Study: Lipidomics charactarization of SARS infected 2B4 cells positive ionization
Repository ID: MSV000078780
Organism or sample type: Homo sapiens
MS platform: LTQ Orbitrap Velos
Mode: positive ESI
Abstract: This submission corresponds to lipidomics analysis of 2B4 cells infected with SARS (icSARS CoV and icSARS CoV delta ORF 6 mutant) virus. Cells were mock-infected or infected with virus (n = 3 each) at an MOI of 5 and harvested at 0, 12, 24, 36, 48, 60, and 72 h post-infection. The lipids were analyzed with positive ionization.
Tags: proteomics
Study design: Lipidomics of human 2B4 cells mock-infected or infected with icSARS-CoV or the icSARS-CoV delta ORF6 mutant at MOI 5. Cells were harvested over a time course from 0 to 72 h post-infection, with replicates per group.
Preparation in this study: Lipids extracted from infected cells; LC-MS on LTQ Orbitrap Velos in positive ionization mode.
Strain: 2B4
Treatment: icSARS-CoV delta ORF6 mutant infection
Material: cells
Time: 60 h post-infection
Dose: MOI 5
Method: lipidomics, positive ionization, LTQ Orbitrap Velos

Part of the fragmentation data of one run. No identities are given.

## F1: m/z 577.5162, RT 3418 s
123.048|19; 135.059|29; 137.067|21; 149.070|24; 151.110|25; 165.093|23; 237.177|37; 239.174|165; 247.178|78; 265.209|316; 313.210|35; 321.222|90; 341.262|16; 503.477|55; 521.549|15; 559.495|47; 568.832|20; 577.511|1000

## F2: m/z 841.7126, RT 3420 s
184.035|1000; 656.609|108; 717.652|82; 718.647|39; 782.654|31; 823.749|281; 841.709|38

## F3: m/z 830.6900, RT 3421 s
184.026|1000; 185.028|165; 186.022|30; 668.652|117; 689.599|34; 787.633|58; 812.747|65

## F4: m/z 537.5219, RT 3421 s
99.089|74; 113.073|78; 127.083|117; 141.038|163; 155.089|238; 169.108|160; 183.072|102; 225.177|395; 239.208|123; 263.252|260; 270.228|48; 281.197|1000; 282.121|72; 297.258|294; 504.114|138; 518.533|49; 520.047|625; 521.064|77

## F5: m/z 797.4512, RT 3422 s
184.034|185; 423.435|733; 459.237|49; 616.734|35; 656.628|60; 737.575|125; 738.598|84; 780.387|1000; 781.169|34

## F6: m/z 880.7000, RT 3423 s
184.020|1000; 184.981|252; 186.013|86; 579.558|33; 593.570|36; 739.648|91; 821.699|31; 837.559|30; 863.490|196

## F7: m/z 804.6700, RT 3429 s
184.010|1000; 184.999|250; 185.996|81; 385.262|47; 420.292|158; 605.556|365; 619.572|40; 663.650|48; 680.661|139; 745.494|52; 786.599|54

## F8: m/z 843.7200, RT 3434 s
183.998|1000; 184.982|249; 185.987|74; 505.209|45; 681.732|32; 784.550|35; 785.566|35; 824.718|98; 825.695|323

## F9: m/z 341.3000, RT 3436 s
81.091|195; 83.107|119; 85.119|56; 95.094|236; 97.079|266; 109.059|198; 111.108|154; 123.080|172; 125.102|64; 137.100|140; 151.118|83; 165.101|55; 248.190|73; 249.220|164; 266.245|130; 267.247|620; 285.262|1000; 323.197|65

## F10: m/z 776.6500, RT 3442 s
184.009|1000; 184.964|136; 185.994|40; 385.240|267; 387.257|62; 390.243|138; 392.272|738; 577.595|73; 591.571|249; 635.568|118; 652.680|59; 733.600|39; 758.569|123

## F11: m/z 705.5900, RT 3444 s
184.014|1000; 185.018|67; 453.216|39; 579.375|368; 687.614|106; 705.600|79

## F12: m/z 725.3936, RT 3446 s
333.318|271; 339.959|188; 351.333|1000; 361.237|77; 362.278|82; 364.234|307; 365.253|226; 627.572|31; 666.505|175; 707.786|271; 708.405|450

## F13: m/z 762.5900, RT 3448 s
183.994|1000; 184.980|217; 185.994|80; 577.536|158; 621.625|155

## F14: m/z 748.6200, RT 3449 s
184.008|1000; 185.004|66; 364.236|316; 385.271|115; 607.586|196; 730.524|60

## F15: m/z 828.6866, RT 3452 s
184.024|304; 687.655|1000; 810.693|183

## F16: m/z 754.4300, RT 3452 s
339.959|191; 340.956|58; 361.332|131; 362.346|353; 363.237|40; 379.357|366; 380.362|1000; 392.229|155; 393.313|56; 613.550|73; 695.545|68; 711.581|31; 735.941|53; 736.740|108; 737.406|479

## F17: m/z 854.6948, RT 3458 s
184.036|1000; 184.998|63; 713.691|184; 794.615|46; 795.606|31

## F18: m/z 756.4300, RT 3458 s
340.045|46; 340.986|50; 342.017|164; 361.424|113; 362.357|309; 363.354|98; 364.361|118; 379.389|278; 380.395|1000; 381.405|235; 382.378|291; 390.271|140; 392.419|64; 418.241|60; 615.705|56; 697.579|241; 738.698|122; 739.427|626

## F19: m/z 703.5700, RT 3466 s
184.014|1000; 339.240|54; 340.249|63; 364.204|213; 365.237|192; 685.543|206

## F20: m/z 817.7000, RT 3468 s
184.008|1000; 184.986|241; 185.978|63; 632.599|48; 798.794|82; 799.706|230

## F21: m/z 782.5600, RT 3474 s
184.043|251; 392.371|65; 420.335|71; 599.541|191; 602.615|60; 620.668|50; 641.612|122; 723.522|1000; 724.521|53; 739.581|39; 764.594|34

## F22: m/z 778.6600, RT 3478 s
184.005|377; 184.994|106; 185.996|41; 387.275|202; 390.255|34; 392.267|476; 637.560|73; 654.634|1000; 655.626|74; 743.632|41; 760.568|96

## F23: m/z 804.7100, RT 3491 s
184.011|1000; 184.991|202; 185.987|50; 420.286|54; 605.539|139; 661.642|58; 662.693|101; 663.641|805; 680.644|48; 786.699|51

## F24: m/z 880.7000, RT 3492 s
184.009|1000; 184.967|120; 186.008|54; 579.563|49; 607.593|32; 621.576|64; 739.735|212; 749.720|41; 798.751|46; 821.590|43; 862.560|64; 863.583|77; 880.694|118

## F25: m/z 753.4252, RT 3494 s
339.992|164; 361.389|305; 379.372|1000; 736.325|407

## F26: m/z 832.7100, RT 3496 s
184.031|32; 281.028|49; 355.058|210; 356.031|51; 503.102|37; 668.698|96; 669.708|272; 670.716|1000; 814.816|40

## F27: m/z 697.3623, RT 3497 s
305.240|144; 311.317|51; 323.295|837; 339.988|208; 573.493|88; 641.521|130; 678.770|183; 680.137|1000

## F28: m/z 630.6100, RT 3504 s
95.085|40; 250.252|115; 252.267|67; 262.252|1000; 264.267|783; 280.262|180; 282.278|108; 612.604|37; 630.614|65

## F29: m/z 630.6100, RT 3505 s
262.219|513; 264.248|371; 280.234|44; 341.305|44; 342.297|41; 368.406|36; 600.643|159; 612.620|1000; 613.587|68

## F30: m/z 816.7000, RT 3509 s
184.029|1000; 185.021|117; 798.728|261

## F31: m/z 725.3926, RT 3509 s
333.315|222; 339.947|187; 351.320|1000; 361.301|80; 362.250|98; 364.202|328; 365.230|255; 666.469|168; 708.191|702

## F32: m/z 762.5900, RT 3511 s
184.007|1000; 184.987|242; 186.015|96; 577.527|227; 621.593|47

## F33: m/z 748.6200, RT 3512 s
184.003|1000; 184.999|72; 364.233|391; 385.247|152; 607.566|191; 730.543|77

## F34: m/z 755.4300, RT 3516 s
340.010|253; 341.011|109; 342.064|178; 362.388|115; 363.402|379; 364.320|97; 379.363|976; 380.390|628; 381.377|718; 392.374|302; 393.402|180; 572.512|62; 614.567|177; 631.593|34; 695.544|101; 696.593|268; 736.981|58; 738.194|1000

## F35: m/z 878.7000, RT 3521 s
183.977|580; 737.624|1000; 761.611|33

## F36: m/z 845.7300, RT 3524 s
184.002|1000; 184.992|221; 186.027|58; 660.653|133; 786.623|66; 787.715|39; 826.719|42; 827.718|119

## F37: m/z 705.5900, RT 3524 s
184.021|1000; 184.996|50; 579.399|214; 687.562|105; 705.600|65

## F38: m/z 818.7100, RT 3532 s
184.006|1000; 184.997|222; 185.998|123; 633.587|251; 759.562|82; 800.713|197

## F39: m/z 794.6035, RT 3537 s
184.011|743; 264.214|410; 292.251|65; 368.361|32; 523.452|52; 602.625|38; 614.620|1000; 616.646|139; 632.650|302; 653.571|599; 735.543|298; 751.612|31

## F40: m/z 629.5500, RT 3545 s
163.105|32; 264.257|114; 267.225|48; 271.183|86; 289.207|70; 327.236|35; 341.296|1000; 342.307|355; 343.279|220; 345.265|221; 555.480|39; 611.608|88; 612.586|57

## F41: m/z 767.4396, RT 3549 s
184.008|195; 339.968|146; 375.371|321; 393.379|1000; 625.555|44; 626.538|329; 707.516|102; 708.508|59; 750.264|367

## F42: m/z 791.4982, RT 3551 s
183.980|284; 184.969|45; 321.873|152; 417.400|475; 435.415|1000; 605.597|117; 606.543|959; 649.522|39; 650.533|107; 774.313|225

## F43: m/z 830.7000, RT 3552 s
184.026|138; 668.689|1000; 689.678|147; 812.684|31

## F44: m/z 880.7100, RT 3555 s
183.992|1000; 184.973|77; 287.001|37; 579.610|52; 592.534|34; 607.716|30; 621.487|62; 739.675|220; 793.510|48; 798.715|42; 821.616|57; 862.729|41; 863.594|57

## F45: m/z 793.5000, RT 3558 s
184.076|678; 185.030|96; 264.278|77; 321.953|135; 323.026|77; 324.043|132; 417.466|486; 418.458|230; 419.423|360; 435.437|808; 436.478|505; 437.456|761; 608.598|214; 652.610|1000; 733.673|119; 734.666|96; 775.677|137; 776.578|395

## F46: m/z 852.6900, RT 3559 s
184.013|146; 653.542|34; 711.642|1000; 793.667|42; 794.604|43

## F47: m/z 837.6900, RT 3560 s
652.553|167; 654.623|43; 778.624|1000; 779.600|221

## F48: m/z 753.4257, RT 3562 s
339.944|167; 361.345|361; 362.325|72; 364.360|39; 365.319|39; 379.350|1000; 392.253|215; 393.266|247; 735.714|219; 736.405|327

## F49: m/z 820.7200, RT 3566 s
184.016|1000; 185.004|286; 186.008|177; 549.500|58; 635.701|34; 640.656|40; 679.615|33; 761.436|41; 801.730|41; 802.723|114

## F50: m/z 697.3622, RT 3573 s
305.376|131; 311.256|70; 323.283|788; 339.967|182; 573.572|89; 599.538|51; 641.575|58; 661.774|50; 678.700|613; 679.705|1000; 680.337|714

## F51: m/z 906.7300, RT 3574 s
184.005|1000; 185.088|45; 286.996|62; 311.360|32; 592.555|82; 607.751|62; 646.605|35; 723.769|39; 765.799|83; 770.615|86; 847.767|46; 888.726|65; 889.740|65

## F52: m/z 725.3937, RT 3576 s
333.310|245; 339.952|194; 351.308|1000; 361.256|121; 362.239|131; 364.227|451; 365.235|387; 601.559|36; 627.513|44; 666.522|329; 681.490|32; 682.534|42; 707.724|300; 708.397|435

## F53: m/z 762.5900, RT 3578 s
184.025|1000; 185.004|218; 186.008|93; 577.526|169

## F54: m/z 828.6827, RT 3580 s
184.025|803; 629.572|127; 666.705|62; 687.677|1000; 769.525|31; 810.655|99; 811.500|72

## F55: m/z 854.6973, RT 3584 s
184.013|718; 184.931|39; 655.657|53; 692.735|40; 712.678|33; 713.680|1000; 794.650|82; 795.636|64; 796.649|96

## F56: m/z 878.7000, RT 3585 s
184.072|1000; 878.700|224

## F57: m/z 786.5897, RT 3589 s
184.090|690; 339.302|67; 364.275|88; 367.349|50; 390.310|32; 392.315|1000; 395.357|327; 420.362|227; 423.405|36; 448.361|386; 474.404|132; 645.647|38; 768.672|219

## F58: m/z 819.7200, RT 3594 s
184.031|1000; 185.042|266; 186.016|101; 634.697|51; 801.735|135

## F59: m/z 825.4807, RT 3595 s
184.003|64; 451.452|879; 644.651|49; 645.659|34; 684.668|40; 765.592|136; 766.597|102; 808.405|1000

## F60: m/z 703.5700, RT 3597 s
184.027|1000; 340.271|44; 364.241|150; 365.231|132; 685.576|185

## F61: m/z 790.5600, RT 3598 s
183.991|211; 605.528|1000; 606.132|42; 649.517|143

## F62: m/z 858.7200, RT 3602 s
184.018|1000; 185.011|185; 282.980|180; 385.258|44; 474.386|141; 577.603|59; 599.583|82; 673.608|150; 674.555|50; 678.700|69; 696.772|228; 717.671|367; 771.624|68; 799.695|104; 815.636|348; 816.744|115; 840.765|512; 841.775|104

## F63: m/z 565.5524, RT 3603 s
113.063|88; 127.074|149; 137.092|42; 141.063|158; 155.073|192; 169.108|265; 183.133|254; 197.150|219; 211.175|87; 239.181|169; 253.215|484; 257.189|68; 281.243|118; 291.280|344; 297.240|373; 309.271|1000; 547.510|87; 548.401|43

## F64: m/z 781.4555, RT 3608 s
339.956|124; 389.401|414; 392.275|53; 393.342|33; 407.390|1000; 420.284|45; 640.587|37; 656.664|213; 657.669|139; 721.515|55; 722.506|32; 763.805|68; 764.449|244

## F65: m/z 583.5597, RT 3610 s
298.310|1000; 299.313|621; 311.293|828; 312.297|525; 316.319|38

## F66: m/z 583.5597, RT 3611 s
272.256|39; 298.279|1000; 299.280|717; 311.262|859; 312.275|693; 313.252|42; 565.490|115

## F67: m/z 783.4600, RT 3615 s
184.070|126; 291.351|33; 293.334|51; 340.009|138; 341.001|58; 342.081|70; 389.372|346; 390.422|275; 391.417|222; 407.388|1000; 408.386|567; 409.427|811; 599.539|88; 600.619|149; 658.616|34; 723.497|265; 724.607|429; 766.379|549

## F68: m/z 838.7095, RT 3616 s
292.278|38; 646.702|58; 653.628|51; 658.706|1000; 660.708|109; 676.687|410; 779.673|31

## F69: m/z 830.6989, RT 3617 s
184.017|1000; 184.989|72; 668.668|373; 689.643|207; 771.480|34; 812.726|94

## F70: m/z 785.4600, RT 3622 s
184.030|1000; 185.015|100; 342.001|122; 389.414|71; 390.390|230; 391.398|300; 392.359|99; 393.433|98; 407.444|188; 408.442|418; 409.439|733; 411.416|105; 601.525|75; 724.646|61; 725.536|529; 726.636|144; 767.805|192; 768.477|302

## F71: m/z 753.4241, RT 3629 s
339.959|166; 361.288|488; 362.251|188; 364.236|120; 365.235|99; 379.336|1000; 389.278|40; 390.266|68; 392.282|702; 393.276|600; 612.582|130; 629.644|32; 694.583|37; 709.518|45; 710.550|67; 734.608|38; 735.595|294; 736.377|416

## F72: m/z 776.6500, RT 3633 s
184.016|1000; 184.941|69; 385.245|179; 387.288|47; 390.272|128; 392.274|528; 577.530|87; 591.553|260; 635.582|86; 758.569|109

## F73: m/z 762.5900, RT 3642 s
184.012|1000; 185.009|244; 186.001|111; 378.281|31; 577.530|348; 621.638|258

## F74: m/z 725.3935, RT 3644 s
333.326|203; 340.008|179; 351.326|778; 361.259|260; 362.278|263; 364.259|1000; 365.284|853; 542.569|36; 601.602|80; 627.583|98; 666.530|779; 682.628|86; 706.889|52; 707.689|477; 708.430|438
